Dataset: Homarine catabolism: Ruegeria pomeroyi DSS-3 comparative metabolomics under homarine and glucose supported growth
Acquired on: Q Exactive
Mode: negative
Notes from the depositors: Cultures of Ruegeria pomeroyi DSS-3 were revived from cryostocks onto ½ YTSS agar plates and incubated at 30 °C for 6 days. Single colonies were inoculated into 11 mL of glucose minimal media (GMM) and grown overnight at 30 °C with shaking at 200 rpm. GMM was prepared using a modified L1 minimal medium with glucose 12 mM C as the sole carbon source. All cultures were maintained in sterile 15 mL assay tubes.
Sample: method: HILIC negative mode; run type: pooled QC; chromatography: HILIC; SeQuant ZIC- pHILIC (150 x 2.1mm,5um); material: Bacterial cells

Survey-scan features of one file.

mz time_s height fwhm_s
209.067 1371 4.0e4 8
93.028 1371 3.9e4 6
215.093 1371 3.8e4 6
61.002 1372 9.7e4 28
237.124 1372 5.8e4 45
116.958 1374 5.2e4 76
123.855 1375 3.7e4 24
166.956 1376 9.9e4 97
61.008 1376 6.5e4 28
61.027 1376 5.2e4 23
414.845 1376 4.1e4 9
180.957 1376 4.0e4 15
144.974 1377 5.9e4 64
124.039 1377 5.0e4 8
103.039 1377 4.0e4 6
213.087 1378 4.3e4 8
158.071 1379 6.1e4 47
174.041 1379 4.9e4 7
199.170 1379 4.1e4 13
195.052 1380 4.7e4 18
139.061 1380 4.7e4 14
215.093 1382 5.8e4 9
246.099 1382 5.1e4 10
196.062 1382 5.0e4 16
61.017 1382 3.0e5 5
238.889 1382 5.2e4 18
96.984 1382 5.1e4 47
176.065 1382 4.9e4 14
160.909 1382 4.5e4 16
80.024 1382 4.4e4 6
178.073 1384 4.1e4 8
226.900 1385 5.0e4 14
137.071 1385 4.6e4 17
262.907 1386 9.3e4 68
61.025 1386 6.5e4 7
205.159 1387 4.5e4 14
248.079 1387 4.2e4 6
208.072 1388 4.9e4 15
103.039 1388 4.2e4 8
123.019 1389 3.1e5 17
